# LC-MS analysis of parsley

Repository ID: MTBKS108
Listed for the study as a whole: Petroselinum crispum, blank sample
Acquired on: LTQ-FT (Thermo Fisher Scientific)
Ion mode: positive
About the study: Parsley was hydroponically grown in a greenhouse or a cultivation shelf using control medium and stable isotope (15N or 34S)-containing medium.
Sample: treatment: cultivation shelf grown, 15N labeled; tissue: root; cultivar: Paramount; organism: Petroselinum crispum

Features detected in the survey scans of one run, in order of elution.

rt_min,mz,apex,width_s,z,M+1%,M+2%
73.16,483.0715,3.6e4,27,-,-,-
73.16,562.5120,3.5e4,24,-,-,-
73.16,963.5336,3.2e4,25,-,-,-
73.16,561.6347,3.0e4,28,-,-,-
73.16,895.2918,2.9e4,5,-,-,-
73.16,595.0596,2.5e4,24,-,-,-
73.19,962.2465,1.1e5,28,-,-,-
73.19,253.0886,1.0e5,24,1,16,8
73.19,1120.6147,8.8e4,24,-,-,-
73.19,561.1970,8.6e4,28,-,-,-
73.19,677.0199,7.8e4,28,-,-,-
73.19,502.5992,7.7e4,9,-,-,-
73.19,966.1186,5.3e4,28,-,-,-
73.19,520.7134,4.5e4,28,-,-,-
73.19,368.5751,4.4e4,11,-,-,-
73.19,559.4533,4.1e4,25,-,-,-
73.19,520.3372,3.2e4,27,-,-,-
73.19,519.9613,2.6e4,25,-,-,-
73.19,745.5445,2.5e4,24,-,-,-
73.21,519.2118,1.2e5,28,-,-,-
73.21,562.9517,1.2e5,28,-,-,-
73.21,843.0973,1.1e5,25,-,-,-
73.21,516.9756,1.0e5,28,-,-,-
73.21,675.7494,8.8e4,27,-,-,-
73.21,560.3239,8.6e4,28,-,-,-
73.21,747.0913,8.5e4,28,-,-,-
73.21,789.7926,8.4e4,14,-,-,-
73.21,673.2227,8.2e4,28,-,-,-
73.21,1124.1133,8.1e4,27,-,-,-
73.21,518.4644,8.0e4,28,-,-,-
73.21,748.6443,7.5e4,28,-,-,-
73.21,1382.0953,6.9e4,12,-,-,-
73.21,1127.6330,6.9e4,25,-,-,-
73.21,847.0636,6.8e4,27,-,-,-
73.21,1105.6845,6.7e4,14,-,-,-
73.21,481.1352,6.6e4,28,-,-,-
73.21,563.8331,6.4e4,25,-,-,-
73.21,394.9015,6.4e4,18,-,-,-
73.21,1122.3613,6.0e4,27,-,-,-
73.21,613.6915,5.8e4,28,-,-,-
73.21,839.1679,5.6e4,25,-,-,-
73.21,425.2775,5.6e4,14,-,-,-
73.21,1125.8703,5.2e4,27,-,-,-
73.21,483.7204,4.9e4,28,-,-,-
73.21,519.5864,4.8e4,28,2,61,-
73.21,671.9666,4.8e4,27,-,-,-
73.21,482.1014,4.7e4,24,-,-,-
73.21,481.7788,4.7e4,28,-,-,-
73.21,845.0758,4.6e4,25,-,-,-
73.21,564.7172,3.7e4,25,-,-,-
73.21,532.1233,3.3e4,17,2,72,-
73.21,327.4420,2.6e4,10,-,-,-
73.24,612.6474,7.6e4,27,-,-,-
73.24,921.4235,5.1e4,17,-,-,-
73.24,1105.6981,5.0e4,14,-,-,-
73.24,425.2817,4.6e4,19,-,-,-
73.24,1343.8858,4.5e4,27,-,-,-
73.24,460.7215,4.4e4,12,-,-,-
73.24,1348.9171,4.1e4,27,-,-,-
73.24,1353.9913,3.7e4,21,-,-,-
73.24,957.1316,3.6e4,28,-,-,-
73.24,480.1728,3.2e4,27,-,-,-
73.24,516.2346,3.0e4,27,-,-,-
73.24,522.2237,2.8e4,28,-,-,-
73.24,520.9645,2.6e4,12,-,-,-
73.26,502.6044,7.5e4,14,-,-,-
73.26,614.3024,5.9e4,16,-,-,-
73.26,524.1375,3.8e4,19,2,105,-
73.26,691.0849,3.7e4,12,-,-,-
73.26,368.5811,3.6e4,11,-,-,-
73.26,1129.4020,3.4e4,25,-,-,-
73.26,1118.8735,3.3e4,25,-,-,-
73.26,750.9861,3.0e4,25,-,-,-
73.26,502.6099,2.9e4,19,-,-,-
73.29,394.9052,6.4e4,19,-,-,-
73.29,254.0857,3.4e4,11,-,-,-
73.29,749.4233,2.7e4,28,-,-,-
73.31,691.0938,5.1e4,9,-,-,-
73.31,394.9157,2.7e4,14,-,-,-
73.34,691.0643,9.2e4,15,-,-,-
73.34,921.4077,3.7e4,14,-,-,-
73.37,377.2082,3.2e4,8,-,-,-
73.39,552.8520,7.4e4,9,-,-,-
73.42,789.7817,4.4e4,17,-,-,-
73.42,691.0515,2.6e4,15,-,-,-
73.49,377.2086,5.5e4,16,-,-,-
73.49,691.0718,5.1e4,5,-,-,-
73.52,691.0323,2.8e4,6,-,-,-
73.60,691.0418,3.1e4,5,-,-,-
73.63,552.8327,3.1e4,17,-,-,-
73.63,614.2550,3.1e4,19,-,-,-
73.68,829.4208,2.6e4,16,1,45,-
73.71,653.4302,8.5e4,14,1,49,12
73.71,614.2995,2.6e4,5,-,-,-
73.80,691.0680,2.5e4,36,-,-,-
73.83,361.2267,5.4e4,20,-,-,-
73.94,363.2294,3.1e4,19,1,24,-
73.94,254.0891,2.6e4,7,-,-,-
73.97,614.2918,2.6e4,7,-,-,-
74.02,635.2907,4.5e4,19,1,29,7
74.02,614.2712,2.6e4,19,-,-,-
74.17,773.4316,5.5e4,16,1,54,13
74.20,614.2863,3.0e4,12,-,-,-
74.20,552.8646,2.7e4,18,-,-,-
74.47,347.2111,3.7e4,19,1,16,-
74.63,614.2784,2.6e4,37,-,-,-
74.75,361.2207,3.1e4,14,-,-,-
74.78,383.2087,1.2e5,22,1,20,-
74.78,343.2032,4.0e4,22,-,-,-
74.81,759.4024,7.6e4,19,1,42,12
74.81,552.8867,2.9e4,5,-,-,-
74.81,691.1059,2.8e4,17,-,-,-
74.84,360.2298,6.0e4,20,-,-,-
74.84,399.1828,5.2e4,20,1,22,-
74.84,738.4729,4.1e4,15,1,30,12
74.84,301.1927,3.9e4,20,1,18,-
74.84,552.8630,3.5e4,12,-,-,-
74.84,720.4498,2.7e4,13,-,-,-
74.87,691.0769,3.4e4,24,-,-,-
74.87,614.2859,3.2e4,33,-,-,-
74.87,742.4314,2.8e4,20,-,-,-
74.89,614.3014,4.1e4,10,-,-,-
74.89,691.0864,3.4e4,15,-,-,-
74.92,614.2928,3.8e4,22,-,-,-
75.00,318.1052,2.9e4,8,-,-,-
75.03,569.2438,2.8e4,25,1,45,-
75.14,552.8704,2.7e4,33,-,-,-
75.16,614.2984,3.0e4,12,-,-,-
75.19,614.3312,3.0e4,11,-,-,-
75.19,552.9016,2.6e4,12,-,-,-
75.22,489.2092,3.5e4,14,-,-,-
75.24,484.2539,4.1e4,20,1,33,-
75.24,950.4742,2.9e4,15,1,52,20
75.24,955.4297,2.7e4,14,-,-,-
75.27,431.2062,7.1e4,22,-,-,-
75.27,614.2896,3.0e4,20,-,-,-
75.29,614.2802,4.2e4,10,-,-,-
75.29,552.8536,3.6e4,8,-,-,-
75.29,691.0612,3.6e4,8,-,-,-
75.32,691.0951,3.0e4,20,-,-,-
75.43,552.8630,2.6e4,31,-,-,-
75.46,747.2817,3.9e4,23,-,-,-
75.46,691.0832,2.6e4,24,-,-,-
75.49,751.2359,6.2e4,23,1,42,-
75.52,323.1277,2.7e4,17,-,-,-
75.56,711.2434,6.1e4,17,1,43,11
75.56,437.2428,6.0e4,20,1,19,-
75.56,614.3037,2.6e4,28,-,-,-
75.56,355.1175,2.5e4,17,-,-,-
75.69,599.2546,4.6e4,16,1,31,-
75.76,253.0859,3.6e4,21,-,-,-
75.76,956.3491,2.8e4,13,1,62,26
75.76,287.0915,2.7e4,21,-,-,-
75.90,723.4991,4.1e4,19,1,52,13
75.90,614.2976,3.5e4,12,-,-,-
75.90,263.2367,3.0e4,12,1,15,-
75.90,691.0839,2.9e4,10,-,-,-
75.90,552.8701,2.7e4,10,-,-,-
75.97,706.3505,6.3e4,14,2,57,-
75.97,732.3022,3.9e4,20,1,35,11
75.97,359.1721,3.8e4,22,2,33,-
75.97,1339.7652,3.5e4,14,1,69,26
75.97,552.8614,3.1e4,8,-,-,-
75.97,1045.5432,2.5e4,12,2,94,-
76.00,701.3726,1.2e5,22,1,35,7
76.00,1374.8026,7.5e4,14,1,85,45
76.00,698.3643,6.5e4,18,2,64,-
76.00,1357.7754,6.3e4,14,1,70,32
76.00,717.3466,4.9e4,22,-,-,-
76.00,519.3214,4.7e4,20,1,27,-
76.00,337.2738,3.9e4,20,1,23,-
76.00,253.0859,3.3e4,21,-,-,-
76.03,697.4132,1.1e5,20,1,44,9
76.03,367.1584,3.0e4,18,2,32,-
76.03,691.0978,3.0e4,8,-,-,-
76.07,614.3264,2.8e4,24,-,-,-
76.13,1077.5648,9.2e4,17,1,54,20
76.13,1130.6127,3.1e4,15,1,95,29
76.16,691.0661,3.2e4,17,-,-,-
76.16,576.2696,2.7e4,15,2,63,-
76.19,552.8582,3.4e4,11,-,-,-
76.19,691.0751,3.4e4,9,-,-,-
76.22,614.2822,3.7e4,16,-,-,-
76.28,458.2174,7.2e4,21,1,30,-
76.28,417.1835,5.3e4,19,1,29,27
76.28,671.2720,5.2e4,16,2,70,-
76.28,453.2254,4.2e4,19,1,21,-
76.28,679.2582,3.3e4,14,2,77,-
76.28,552.8710,3.2e4,21,-,-,-
76.28,457.1833,3.0e4,25,1,28,-
76.28,1231.5489,2.8e4,14,1,87,27
76.28,888.3694,2.5e4,16,2,118,-
76.31,815.3643,8.9e4,16,1,55,14
76.31,874.4016,5.8e4,14,1,44,16
76.31,1249.5599,3.7e4,12,1,76,27
76.31,435.1936,3.3e4,19,1,25,-
76.31,891.3782,3.0e4,19,1,50,-
76.31,462.1608,2.8e4,17,2,55,-
76.34,851.3861,4.1e4,14,-,-,-
76.34,614.3064,3.6e4,14,-,-,-
76.37,1113.4497,1.1e5,14,1,63,25
76.37,614.3014,3.9e4,17,-,-,-
76.37,691.0870,3.5e4,19,-,-,-
76.37,552.8757,3.3e4,14,-,-,-
76.37,956.3496,3.0e4,16,1,65,32
76.37,552.8846,2.6e4,21,-,-,-
76.39,1166.4960,2.6e4,16,1,83,40
76.39,253.0859,2.6e4,16,-,-,-
76.42,703.3539,3.9e4,18,1,54,-
76.42,614.2937,3.6e4,17,-,-,-
76.42,691.0739,3.1e4,9,-,-,-
76.45,732.3014,3.9e4,18,1,40,13
76.45,614.3150,3.1e4,5,-,-,-
76.58,253.0859,2.7e4,8,1,26,-
76.72,253.0857,2.6e4,13,-,-,-
76.75,815.2699,3.6e4,17,1,51,18
77.00,495.1623,6.2e4,21,1,24,-
77.00,967.3368,6.1e4,17,1,62,17
77.00,373.1280,3.5e4,17,1,16,-
77.00,490.2070,2.7e4,19,1,27,-
77.07,409.2479,3.4e4,25,1,26,-
77.18,701.3377,4.0e4,21,1,41,-
77.35,519.3209,5.0e4,23,1,27,-
77.49,679.3896,8.2e4,19,1,34,8
77.53,696.4162,6.4e4,19,1,22,8
77.56,489.3057,2.8e4,19,1,23,-
77.60,471.2951,3.4e4,19,1,29,-
77.60,506.3323,2.8e4,19,1,17,-
77.63,939.3228,3.7e4,17,1,59,22
77.70,614.3028,2.7e4,13,-,-,-
77.81,405.2165,3.2e4,24,1,27,-
77.98,437.2428,4.2e4,37,-,-,-
78.13,459.2040,3.0e4,20,1,29,-
78.13,614.2798,2.8e4,13,-,-,-
78.18,443.2301,4.3e4,28,1,21,-
78.18,338.2770,3.1e4,8,-,-,-
78.23,552.8647,2.6e4,14,-,-,-
78.25,899.5327,2.9e4,17,1,62,18
78.30,478.2930,7.1e4,18,1,38,8
78.30,614.2807,3.8e4,17,-,-,-
78.30,691.0649,3.4e4,17,-,-,-
78.30,552.8591,3.4e4,21,-,-,-
78.30,437.2431,2.9e4,19,1,22,-
78.33,987.4441,2.8e4,14,1,46,27
78.35,839.5105,7.4e4,15,1,46,10
78.38,614.2981,3.6e4,8,-,-,-
78.38,552.8696,3.1e4,28,-,-,-
78.46,417.1907,3.5e4,19,1,25,-
78.49,614.2884,3.6e4,24,-,-,-
78.49,691.0768,2.7e4,14,-,-,-
78.57,614.2971,2.8e4,13,-,-,-
78.57,954.3340,2.6e4,17,1,64,21
78.73,1251.4222,3.2e4,17,1,82,38
78.91,614.3017,3.0e4,9,-,-,-
78.97,691.0748,2.8e4,16,-,-,-
79.00,404.2196,3.1e4,16,-,-,-
79.00,253.0967,2.7e4,16,-,-,-
79.03,421.2116,5.0e4,28,1,25,-
79.06,614.2850,3.1e4,11,-,-,-
79.06,552.8586,2.7e4,11,-,-,-
79.09,469.2690,9.8e4,21,1,26,-
79.12,672.4163,1.2e5,18,1,30,7
79.12,493.3369,3.8e4,18,1,22,-
79.12,331.2841,2.5e4,13,1,24,-
79.16,637.3794,8.7e4,19,1,35,7
79.16,677.3719,3.9e4,21,1,30,-
79.16,552.8746,2.7e4,27,-,-,-
79.16,691.0877,2.5e4,18,-,-,-
79.19,614.3009,3.0e4,21,-,-,-
79.45,614.2789,2.7e4,16,-,-,-
79.59,1060.4561,1.0e5,17,-,-,-
79.64,691.0973,2.6e4,25,-,-,-
79.67,957.5736,4.8e4,15,1,50,12
79.67,614.3120,3.2e4,10,-,-,-
79.70,478.2928,3.0e4,20,1,32,5
79.95,437.2430,4.3e4,36,1,26,-
79.98,827.4062,6.1e4,17,1,53,10
79.98,637.4359,4.3e4,17,1,39,-
79.98,1251.4224,3.9e4,21,1,82,35
80.09,937.3064,2.6e4,26,1,64,-
80.13,341.2505,2.5e4,124,1,20,-
80.34,857.4165,2.6e4,19,1,49,-
80.34,614.2995,2.5e4,11,-,-,-
80.45,828.4093,3.0e4,28,-,-,-
80.58,827.4059,6.0e4,28,-,-,-
80.62,637.4360,4.1e4,16,1,32,-
80.62,614.2772,2.7e4,6,-,-,-
80.65,614.2873,2.9e4,24,-,-,-
80.68,497.3106,1.1e5,20,1,30,3
80.68,353.2685,4.8e4,18,1,28,-
80.68,607.4255,4.5e4,13,1,34,8
80.68,515.3214,4.0e4,22,1,29,-
80.71,532.3479,7.5e4,20,1,25,-
80.71,537.3033,3.6e4,22,1,39,-
80.74,1003.4341,9.5e4,18,1,60,14
80.74,277.1927,6.1e4,26,1,22,-
80.77,614.2945,2.8e4,10,-,-,-
80.77,327.2713,2.7e4,84,-,-,-
80.77,552.8670,2.6e4,10,-,-,-
80.77,691.0786,2.6e4,10,-,-,-
80.91,439.2586,2.7e4,22,1,23,-
80.94,655.3897,4.4e4,17,1,28,-
80.94,1251.4220,4.0e4,19,1,91,33
80.94,614.3085,2.5e4,21,-,-,-
80.98,672.4164,2.7e4,19,1,27,-
81.05,637.4358,5.9e4,17,1,45,7
81.19,327.2713,2.6e4,33,-,-,-
81.50,681.4061,9.4e4,20,1,38,-
81.53,614.2922,3.9e4,24,-,-,-
81.53,691.0684,3.6e4,12,-,-,-
81.53,552.8604,3.4e4,10,-,-,-
81.55,857.4178,1.1e5,18,1,54,12
81.55,698.4329,3.5e4,21,1,47,-
81.55,663.3956,2.9e4,21,-,-,-
81.55,185.0704,2.8e4,24,-,-,-
81.58,543.3190,3.7e4,26,1,26,-
81.60,520.3400,1.2e5,26,-,-,-
81.60,540.3105,2.7e4,16,1,20,-
81.60,1040.6721,2.6e4,21,-,-,-
81.62,691.0790,3.6e4,32,-,-,-
81.62,552.8684,3.4e4,32,-,-,-
81.62,833.6226,3.3e4,40,1,57,16
81.65,327.2714,2.5e4,26,1,26,-
81.72,614.3053,3.9e4,30,-,-,-
81.72,691.0912,3.5e4,25,-,-,-
81.75,421.2118,5.7e4,21,-,-,-
81.75,552.8833,2.7e4,16,-,-,-
81.78,637.4366,2.5e4,14,1,37,-
81.98,517.1857,4.7e4,18,1,30,-
82.01,478.3216,4.6e4,15,1,34,-
82.01,614.3166,2.8e4,16,-,-,-
82.14,552.8576,2.7e4,34,-,-,-
82.34,483.3209,7.7e4,29,-,-,-
82.34,956.3494,4.6e4,18,1,55,22
82.50,203.0334,3.9e4,13,-,-,-
82.50,552.8713,3.3e4,11,-,-,-
82.53,203.0338,6.0e4,14,1,9,-
82.53,341.2506,2.8e4,55,1,27,-
82.62,691.0892,3.9e4,14,-,-,-
82.62,552.8780,3.9e4,6,-,-,-
82.67,327.2713,4.4e4,78,-,-,-
82.69,552.8901,4.4e4,22,-,-,-
82.74,614.3004,4.0e4,11,-,-,-
82.74,341.2504,3.0e4,18,-,-,-
82.79,687.5268,1.0e5,17,1,41,11
82.82,357.2188,4.9e4,19,1,19,-
82.82,614.3403,3.6e4,12,-,-,-
82.82,1120.6146,3.5e4,61,-,-,-
82.82,1122.3610,2.9e4,51,-,-,-
82.82,614.3500,2.8e4,8,-,-,-
82.85,614.3309,4.6e4,15,-,-,-
82.85,552.8993,3.9e4,8,-,-,-
82.85,1127.6330,2.9e4,61,-,-,-
82.87,374.2455,5.5e4,19,1,34,8
82.87,520.3370,4.7e4,8,-,-,-
82.90,749.4783,2.8e4,16,1,57,-
82.92,614.3189,5.0e4,16,-,-,-
82.92,341.2506,2.9e4,29,-,-,-
82.92,502.6246,2.8e4,13,-,-,-
82.95,552.8811,3.2e4,10,-,-,-
82.99,625.2069,3.0e4,17,1,44,-
83.02,614.2851,4.6e4,7,-,-,-
83.02,691.0679,4.2e4,6,-,-,-
83.02,552.8579,3.9e4,6,-,-,-
83.02,502.5991,2.6e4,6,-,-,-
83.06,833.6226,5.9e4,32,1,53,-
83.06,599.3144,3.4e4,20,1,24,-
83.08,614.3020,4.6e4,10,-,-,-
83.08,552.8727,4.1e4,17,-,-,-
83.08,789.8136,2.7e4,33,-,-,-
83.11,614.2946,4.9e4,17,-,-,-
83.11,691.0791,4.3e4,10,-,-,-
83.11,552.8660,4.0e4,19,-,-,-
83.13,241.1587,4.7e4,15,1,15,-
83.16,301.1798,5.4e4,20,1,25,-
83.19,614.2774,3.5e4,10,-,-,-
83.19,691.0645,3.4e4,13,-,-,-
83.21,327.2713,3.2e4,13,1,23,-
83.24,1041.6685,1.1e5,18,1,57,19
83.32,614.3130,4.1e4,5,-,-,-
83.32,552.8834,3.6e4,8,-,-,-
83.32,344.2216,3.5e4,15,1,25,-
83.32,327.2713,2.7e4,7,-,-,-
83.41,344.2220,3.7e4,11,1,24,-
83.41,956.3499,2.9e4,18,1,58,19
83.56,327.2713,3.0e4,24,-,-,-
83.59,341.2506,3.0e4,60,-,-,-
83.64,614.3134,3.1e4,15,-,-,-
83.64,552.8856,2.7e4,15,-,-,-
83.67,503.1700,3.8e4,18,1,29,-
83.69,331.2163,5.8e4,22,1,24,-
83.74,313.2736,2.6e4,18,-,-,-
83.77,454.2928,2.6e4,23,1,27,27
83.80,909.5729,5.3e4,18,1,45,16
83.83,614.2766,2.8e4,16,-,-,-
84.01,327.2713,3.3e4,22,1,22,-
84.20,614.2992,2.6e4,13,-,-,-
84.26,337.2736,2.9e4,31,1,21,-
84.47,614.3203,3.0e4,5,-,-,-
84.50,625.2066,6.6e4,16,1,31,-
